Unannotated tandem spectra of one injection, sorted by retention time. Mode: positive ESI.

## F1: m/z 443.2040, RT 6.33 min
86.0991  8
109.0995  6
131.1199  8
133.0898  8
142.9403  11
156.8938  9
177.0861  6
195.0704  7
195.1232  12
222.9793  7
246.1007  6
250.1181  8
268.7894  7
307.1962  7
319.2881  8
329.1781  7
362.2647  6
363.3401  7
364.3260  7
366.1534  8
384.1681  8
401.1807  6
404.1365  6
414.2660  9
426.2633  8
428.3138  7
434.1178  7
443.2032  100

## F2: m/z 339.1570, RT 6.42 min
97.0203  5
109.0995  21
111.1208  21
117.0657  9
139.1094  22
142.9364  38
145.1381  11
168.1776  16
208.1343  16
259.1199  15
277.2073  8
291.8597  16
292.1926  21
300.3015  22
301.1383  42
321.2395  24
323.1858  9
337.0692  16
337.1283  16
339.1540  100

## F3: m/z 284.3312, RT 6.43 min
81.0689  20
95.0856  9
125.1303  9
139.1094  8
141.1213  11
155.1827  11
163.1499  9
167.0862  7
179.1767  10
206.1144  3
217.9084  8
228.8502  3
232.0945  7
239.0139  12
243.2429  12
247.2339  6
252.9807  1
264.1617  8
265.1449  12
265.2582  7
265.8056  6
268.2973  6
270.1434  7
284.3294  100

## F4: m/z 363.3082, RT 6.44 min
102.0937  63
113.1310  29
172.1006  70
185.0840  44
197.1303  49
203.0465  56
225.1036  72
227.8769  33
245.1036  63
245.1846  78
250.1022  37
252.1183  56
257.0377  56
261.9242  39
263.1579  63
264.2748  49
268.0596  48
268.0922  32
275.1985  72
296.1203  67
301.1357  43
319.2168  59
323.1214  73
349.2876  37
361.1756  72
361.2738  100

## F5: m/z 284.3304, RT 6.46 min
85.1022  14
95.0818  12
99.9895  12
103.0742  13
111.0777  13
125.0924  9
125.1458  15
129.0927  11
135.1105  9
153.1292  11
155.8570  13
157.8912  8
163.1525  11
164.1595  15
171.1527  13
179.1448  8
191.1724  12
195.1758  14
196.1212  13
199.1758  14
200.1871  14
228.0780  8
247.1995  11
253.1799  9
258.1544  11
267.1783  12
274.3023  9
284.3309  100

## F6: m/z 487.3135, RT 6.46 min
89.0594  31
107.0670  19
124.9902  17
133.0850  46
135.1059  23
169.2103  18
177.1144  14
177.1416  22
187.9946  17
194.2355  13
196.0627  17
212.9454  17
236.8613  21
239.1499  45
241.0435  17
251.2415  15
254.0981  13
256.9835  17
257.2430  16
258.1001  17
259.8692  14
276.1987  19
402.3080  14
403.9684  13
407.3344  100
407.4158  13
408.3378  31
469.3567  13

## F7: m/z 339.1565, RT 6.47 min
82.0834  43
116.9668  34
213.1108  24
251.0809  36
266.1493  33
273.1939  30
301.1599  33
331.2043  36
334.7701  20
337.1020  25
337.2352  65
339.1578  100

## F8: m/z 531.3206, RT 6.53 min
89.0588  57
92.0761  35
133.0878  29
172.1095  34
210.0861  27
225.9275  27
229.9250  23
233.0828  29
251.1187  26
258.2502  25
283.1701  22
321.9183  25
331.1753  33
346.0628  33
350.1426  25
363.2109  30
369.1146  22
407.3370  29
411.3011  25
415.2899  41
416.7820  24
417.2285  31
451.3597  100
452.3701  60
483.2438  24
485.7028  30
513.3535  30
529.3431  56

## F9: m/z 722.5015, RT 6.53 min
133.0849  58
177.1141  40
178.1669  42
184.0712  37
191.1091  42
221.1868  58
244.0373  35
247.1307  42
247.1995  35
255.1480  43
282.9861  50
297.1577  49
363.2147  42
395.0917  46
402.0807  57
404.9078  44
415.2210  36
486.1761  36
531.2666  42
570.2529  38
578.2894  44
671.2521  45
672.2465  38
708.7305  64
719.4131  39
719.4985  36
720.3732  49
722.4921  100

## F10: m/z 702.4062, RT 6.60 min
118.0896  4
162.0472  3
205.1223  3
215.9438  3
221.1453  6
296.2125  3
335.2139  3
361.2434  3
375.1543  4
385.2203  3
395.1841  5
398.1915  3
408.1904  3
413.2020  3
413.8205  3
509.7070  3
521.0115  3
559.7299  3
587.4058  5
605.4238  100
605.5569  4
606.0546  4
606.4254  24
607.4242  6
608.4262  8
647.4403  3
694.3929  3
699.4644  3

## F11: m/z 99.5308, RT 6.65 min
83.0135  20
88.0243  62
96.9909  47
97.0300  100
97.1338  36

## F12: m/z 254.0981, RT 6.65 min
99.9975  36
111.1144  38
125.0969  47
142.9003  34
159.0598  33
165.1313  36
172.0938  37
172.1919  10
173.0982  27
177.0886  10
186.1091  38
198.9823  20
213.0934  44
215.2024  26
215.9233  35
235.1084  23
239.1449  58
254.0972  100

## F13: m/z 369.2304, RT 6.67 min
89.0569  38
101.0638  40
107.0723  100
121.0720  18
124.9857  33
129.0520  39
136.1221  38
202.0845  43
203.0011  26
241.1855  32
254.0949  42
256.9197  39
264.7371  14
268.2712  31
273.1840  24
283.0028  28
285.1539  20
289.2666  30
290.2724  50
290.8416  16
308.8706  20
322.3142  19
323.9938  27
324.3303  27
329.2354  22
343.9064  32
348.1850  29
367.2753  26

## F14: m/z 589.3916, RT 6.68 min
117.0958  10
155.1035  13
177.1203  13
185.1110  15
233.2011  11
244.0900  12
252.0646  12
265.0477  9
273.1840  12
323.1463  10
336.1318  12
343.1806  17
361.1906  15
369.2482  13
375.1890  12
379.2507  12
380.2153  11
382.1909  11
387.2363  9
388.2462  12
397.2520  12
424.2746  12
460.2793  10
484.5600  13
494.2304  9
506.3242  12
587.3384  12
589.3920  100

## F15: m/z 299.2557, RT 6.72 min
93.0688  18
99.0791  19
111.1165  30
127.1081  25
135.1427  15
153.1242  16
165.1261  31
174.9470  17
176.1480  23
177.0012  26
179.1420  25
180.0131  22
180.1438  18
197.1916  23
201.1670  23
213.1745  29
217.1870  20
231.9005  22
233.2283  21
241.1020  27
253.2589  27
257.2575  28
275.2841  19
275.9607  15
281.2497  17
283.1766  22
283.2602  18
299.2539  100

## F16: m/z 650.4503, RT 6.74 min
111.0872  14
147.1206  12
186.9575  11
221.1365  13
265.1448  11
285.1908  12
312.1949  10
321.2444  12
333.2768  10
343.8216  13
349.1686  10
365.1684  9
370.2000  10
371.2143  17
386.2628  10
409.2756  10
423.2679  10
481.6848  10
514.1238  9
526.7719  13
577.0136  12
589.2932  12
592.8260  11
601.8630  11
605.2865  10
640.8613  12
648.4879  9
650.4532  100

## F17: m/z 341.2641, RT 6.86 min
85.0545  16
85.1021  21
91.0527  16
99.1148  17
104.0736  17
109.0662  18
114.1354  23
127.0723  16
153.1292  16
169.1042  22
182.0969  16
198.0971  18
198.2287  23
199.0383  15
213.0556  18
228.1560  20
234.0914  19
263.9258  15
272.1696  19
280.1740  23
282.2508  15
297.8777  16
299.0350  23
301.1322  20
301.1839  16
307.2446  15
339.2954  23
341.2686  100

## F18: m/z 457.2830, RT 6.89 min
113.0950  27
122.0825  41
123.1192  51
131.0993  44
133.0840  84
151.0991  52
162.1004  39
181.0522  30
189.1438  35
193.1564  36
195.1230  55
209.1363  31
280.2439  27
291.1910  40
304.1721  37
316.2191  31
324.6526  34
328.1759  29
346.1774  36
355.2222  44
370.2115  31
377.3274  100
378.3265  30
406.7860  45
441.3083  28
454.3999  31
455.3178  33
457.2828  50

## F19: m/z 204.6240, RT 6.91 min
109.1035  58
121.1048  55
126.0971  44
130.9982  56
141.0905  41
149.0121  41
155.1083  38
163.1270  35
167.0168  22
184.1062  52
187.1178  49
190.1183  48
193.1156  100
198.9878  42
202.1211  45
202.1437  15

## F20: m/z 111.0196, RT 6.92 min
88.0038  90
88.0262  90
89.0981  88
97.0281  87
100.0154  76
100.0336  98
103.0943  25
106.0152  100
109.0184  87

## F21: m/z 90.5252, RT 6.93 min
79.0183  38
88.0225  100
88.5249  56

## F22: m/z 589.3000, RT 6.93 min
77.0550  12
105.0697  17
140.0629  14
146.0928  11
163.0432  16
168.9931  12
179.0622  11
221.1364  18
237.0724  12
239.0815  12
276.9193  15
300.1911  11
306.0784  18
315.2759  12
335.1520  11
351.2439  16
363.2146  13
375.1081  13
415.2736  12
469.3515  20
475.2190  12
484.1487  12
509.4000  18
510.3714  13
539.2551  15
573.4615  16
587.3933  11
589.3011  100

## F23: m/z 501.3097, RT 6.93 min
111.1207  18
114.1460  23
133.0617  16
177.1177  16
212.1281  11
239.1506  11
243.0321  14
245.1502  12
267.2335  17
275.1919  10
312.0650  15
315.1523  13
339.2551  13
368.1641  13
383.2914  10
417.3381  11
421.3474  100
421.9070  16
422.1725  9
422.3472  23
437.2833  17
441.1119  11
472.8039  17
486.3382  10
498.3203  16
498.8327  18
499.3186  11
499.3752  22

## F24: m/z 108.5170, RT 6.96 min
105.6451  100

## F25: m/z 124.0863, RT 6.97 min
105.9477  7
124.0868  100

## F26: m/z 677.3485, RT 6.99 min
147.0989  4
186.0859  4
197.0716  4
212.9802  3
239.0849  5
243.1250  4
253.9205  3
265.2030  4
276.1589  3
333.2368  4
351.1773  4
352.2473  3
367.1692  3
381.2858  3
471.9959  3
542.1256  4
550.2606  4
552.2208  3
557.4043  11
573.4139  3
576.4311  3
577.4406  4
598.3906  3
599.2127  4
647.1014  3
657.5911  6
675.4239  7
677.3526  100

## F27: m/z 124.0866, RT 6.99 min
123.0949  17
123.9655  17
124.0370  21
124.0859  100

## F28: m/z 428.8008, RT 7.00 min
85.1021  69
90.0671  49
100.1187  51
101.0618  53
124.0784  56
144.0780  66
150.0745  47
152.1198  42
166.0906  52
177.1087  38
188.0953  48
217.0699  57
232.1246  40
243.1653  62
253.0343  53
273.1839  39
283.1733  48
313.1369  41
323.2213  44
329.6873  71
333.2949  40
391.2209  39
415.2533  42
418.8135  54
420.2808  100
421.2866  50
427.2111  98
427.2977  44

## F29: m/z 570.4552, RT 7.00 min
117.9643  26
121.1004  20
133.0900  32
172.1016  26
181.9466  22
186.1158  26
254.1019  24
256.1237  21
296.2227  24
348.2442  28
368.2518  25
371.2219  25
372.2912  21
393.9110  22
424.3195  20
437.2542  31
487.3580  37
489.1655  27
489.3736  30
507.9268  22
519.8369  24
521.1658  27
526.8950  20
529.0007  20
539.3751  20
539.5044  28
553.4380  25
570.4505  100

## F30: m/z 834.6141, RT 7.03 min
89.0602  83
221.1364  68
227.2350  50
254.1011  49
315.0852  44
338.1538  54
347.3692  46
409.9634  48
458.2725  56
462.2815  58
475.1712  46
475.3012  61
482.2607  49
485.2864  56
637.0671  47
672.3182  48
715.3449  44
716.3874  46
716.5523  65
751.5109  92
759.4156  44
763.3870  51
765.4084  50
773.4990  62
773.5709  46
777.3518  48
824.4460  48
834.6129  100

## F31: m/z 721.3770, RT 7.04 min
89.0568  6
134.0887  5
175.0890  5
177.1388  7
193.1610  6
240.0876  4
247.2337  4
307.2724  4
340.1050  4
365.2366  4
367.7903  4
378.2679  4
391.7911  4
401.1801  6
536.9769  4
539.1811  4
557.4229  5
561.0756  4
601.4243  19
603.4292  4
621.4670  4
633.3246  4
642.4808  9
655.1005  4
660.7093  4
718.6877  4
719.4316  4
721.3754  100

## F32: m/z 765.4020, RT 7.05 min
97.1044  13
134.0426  8
147.1157  11
162.9899  9
172.9543  8
177.1097  7
184.0684  8
199.0214  9
245.1190  8
290.9297  10
319.2166  7
345.0537  9
428.2062  7
474.2010  8
533.1741  9
577.4862  7
645.4491  22
646.4584  7
664.4601  7
665.4765  8
665.6033  8
674.9598  9
677.3273  8
685.5003  7
707.4904  9
714.2447  12
715.9139  9
765.4019  100

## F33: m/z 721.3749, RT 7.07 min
125.1324  16
162.9873  15
216.0517  16
222.0744  15
239.2381  16
251.1594  21
291.2348  15
307.2618  14
309.9193  14
354.2722  13
371.2485  15
377.2671  14
381.3128  14
416.8141  18
427.2172  17
429.2598  15
435.2319  15
473.0241  16
527.3969  19
572.6379  19
577.3524  16
601.4299  33
622.4653  14
644.3228  14
691.4673  20
713.4584  14
717.4037  14
721.3745  100

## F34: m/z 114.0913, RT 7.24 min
113.0359  41
114.0666  76
114.0926  100
114.1126  47

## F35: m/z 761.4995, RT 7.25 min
100.0850  5
133.0848  4
164.9501  4
175.1550  5
182.2338  4
209.9710  4
244.9762  5
247.2027  6
281.2463  9
292.8387  4
302.1509  4
379.1813  4
402.2284  5
433.1324  5
458.9840  5
472.2426  4
507.2837  4
532.1745  5
540.1331  4
555.7352  5
664.4814  4
742.5291  4
743.0167  6
746.4289  4
757.5512  7
758.4800  4
758.5280  4
761.5016  100

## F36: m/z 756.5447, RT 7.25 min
89.0581  15
133.0842  13
133.1054  10
158.0812  11
177.1129  10
213.1864  12
219.1251  12
219.2134  12
220.2094  12
222.1369  10
241.1640  13
281.2480  85
281.2887  16
282.2528  25
351.2187  10
373.1965  12
415.2415  12
429.2810  10
471.2265  12
509.2184  10
533.3394  11
660.0307  10
678.3581  12
695.8033  11
723.1294  12
739.5098  15
741.5366  15
756.5463  100

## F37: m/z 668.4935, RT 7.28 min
109.0993  6
133.0846  15
171.0797  7
175.0942  7
177.1129  14
213.1803  11
219.2080  11
220.2150  7
237.2122  7
239.1951  8
281.2457  100
281.6932  7
282.2474  20
283.2527  8
287.0635  7
299.7984  6
342.1573  6
368.1944  6
413.3230  11
460.3088  6
471.2431  6
472.2508  6
489.9833  6
494.1682  6
545.3980  8
623.2690  8
651.4693  12
668.4958  55

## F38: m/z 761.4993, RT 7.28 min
123.0816  11
155.0711  12
172.0900  12
219.1425  10
238.2521  14
282.2434  11
300.2082  13
301.9881  19
311.2997  10
330.3073  10
332.2539  12
365.2745  10
397.1963  11
403.2690  10
431.1854  11
449.2770  15
451.6830  14
475.2620  11
477.3488  11
511.2337  10
515.2690  23
554.9708  13
559.2725  10
575.5339  13
743.4762  14
758.4927  10
759.5471  14
761.4991  100

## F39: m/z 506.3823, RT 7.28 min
130.0860  42
133.0662  37
153.1364  27
162.1458  33
168.1335  27
177.1096  32
178.8999  28
184.8892  40
205.1051  34
219.0630  26
249.1063  35
250.0674  26
258.1727  56
289.2096  65
315.2192  40
334.2773  28
341.2350  31
342.2676  48
369.2785  33
400.1016  27
457.4344  34
459.9506  32
460.1510  27
503.3536  48
503.9782  33
504.3224  30
504.8264  36
506.3801  100

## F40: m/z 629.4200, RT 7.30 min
140.0652  4
151.0795  3
162.9899  2
185.1082  3
195.1284  3
212.8931  3
230.0183  3
253.2114  3
273.8742  3
282.2507  3
283.3037  3
299.1930  3
313.0630  3
376.2006  3
397.2043  4
427.2564  3
438.2314  3
447.2243  3
486.2503  3
497.9494  3
515.2568  3
535.3382  3
541.3759  3
559.2988  3
591.4858  3
609.4358  3
626.4734  3
629.4216  100

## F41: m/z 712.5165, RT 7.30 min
115.1141  28
127.1126  23
133.0860  52
151.1503  25
163.0736  24
165.1696  33
175.1310  29
233.1706  22
237.2253  26
267.1521  22
281.2445  89
282.2511  30
290.7228  35
307.2584  34
314.8629  41
327.1932  28
390.1127  28
398.1993  23
451.1594  24
481.0435  33
488.1985  22
515.2599  100
677.0892  24
686.1509  28
693.3348  23
695.5059  33
708.5501  30
712.5107  68

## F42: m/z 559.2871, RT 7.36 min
133.0824  2
169.9532  2
172.9571  2
177.1124  2
179.1022  2
205.0769  2
221.0981  2
221.1276  2
265.1060  2
283.1726  2
297.0891  2
304.2310  2
313.2391  2
321.7400  2
383.9729  2
391.2763  3
394.2900  2
394.4163  2
401.4511  2
427.7541  2
439.3362  6
440.3378  4
448.0069  2
479.3314  2
479.3954  3
556.4451  2
557.5781  2
559.2877  100

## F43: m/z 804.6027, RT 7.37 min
89.0550  20
117.0937  20
133.0876  37
175.8527  18
177.1257  24
255.1671  24
256.0570  16
257.1429  22
278.8148  17
286.9863  18
311.1913  23
327.2079  17
353.2667  20
356.2284  17
397.1984  19
442.2233  24
447.1783  16
453.5443  17
474.7599  16
494.0537  16
548.4110  18
561.3162  17
735.3882  17
743.5528  17
771.4441  18
801.5355  17
801.9924  19
804.6040  100

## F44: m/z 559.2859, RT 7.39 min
81.0342  9
89.0618  14
97.1025  8
113.1352  8
115.1123  9
133.0869  7
137.1002  7
162.9163  8
184.0603  9
226.1037  6
236.2344  6
239.0833  7
281.2564  8
283.1532  6
283.1800  6
284.8282  6
305.8697  8
391.2719  7
415.1803  7
435.2943  12
439.3348  16
455.3282  10
477.3013  8
479.3952  12
482.1953  7
497.3863  7
512.7003  7
559.2872  100

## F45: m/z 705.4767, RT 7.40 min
117.0915  11
133.0833  11
151.8893  9
175.1521  9
187.1097  10
208.0968  8
226.9474  10
265.2645  8
269.2422  11
271.1047  8
286.2895  13
306.9902  9
311.1946  9
356.0669  8
374.2307  8
403.2093  9
418.3010  8
499.3478  9
559.2784  8
593.1987  10
654.2817  8
685.5108  8
686.4896  8
689.6862  8
702.5491  8
703.3635  8
703.4689  9
705.4741  100

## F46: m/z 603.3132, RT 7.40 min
126.0971  7
158.9620  6
162.9062  6
173.0433  7
183.1338  6
198.1027  6
221.0784  7
227.1242  7
243.1205  7
248.1535  5
254.1486  6
272.1794  7
327.1573  6
329.3111  5
339.3209  7
367.2149  7
382.3151  7
415.3221  7
417.1796  6
421.7722  7
453.1716  8
463.3079  6
467.2571  9
483.3663  13
499.3638  9
523.3581  9
589.4957  6
603.3127  100

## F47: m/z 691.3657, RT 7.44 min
173.0878  3
177.1124  3
195.0619  3
201.0994  3
215.1149  3
239.0507  3
239.0876  4
241.1978  3
307.2711  3
309.1501  3
347.1286  3
351.1588  3
368.8281  2
404.7957  3
463.2952  2
531.3306  2
559.2973  6
563.3525  3
571.4164  19
572.4208  8
572.4623  3
573.4122  4
601.4387  3
644.9188  3
688.4714  4
689.4117  4
689.4845  6
691.3687  100

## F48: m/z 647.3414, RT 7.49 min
89.0588  5
117.0894  9
133.0843  6
145.0471  6
195.0842  5
221.1099  6
221.1365  6
221.1838  8
239.0836  10
307.2619  6
309.1257  6
317.7552  6
328.0534  5
349.2318  5
369.2406  6
439.3489  7
470.1451  5
495.1501  7
527.3882  8
528.3916  8
555.2897  5
567.3846  10
567.4443  10
624.7147  5
643.4472  7
643.9349  6
645.4498  7
647.3385  100

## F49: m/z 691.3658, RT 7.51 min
112.1542  4
126.1330  4
169.1199  5
177.1046  4
217.8499  4
239.0878  4
245.0291  4
265.0985  4
285.1340  4
287.1549  4
290.8894  4
299.2794  5
335.1487  4
366.1305  5
391.2791  4
405.2922  4
499.3618  5
571.4160  11
571.5786  4
572.4218  4
608.4163  4
657.9232  4
670.7994  5
685.4232  5
687.4639  5
688.4637  10
689.4712  6
691.3693  100

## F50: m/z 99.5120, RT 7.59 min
80.9455  73
84.0965  69
88.0020  72
89.0250  100
97.0075  78

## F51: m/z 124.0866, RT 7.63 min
84.0673  6
124.0866  100

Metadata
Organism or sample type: Homo sapiens
Mass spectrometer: maXis
Method: C18 positive ESI, maXis Q-TOF
Material: skin swab, Face
Clinical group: healthy
Time: week 0
Treatment: personal products before study
Study: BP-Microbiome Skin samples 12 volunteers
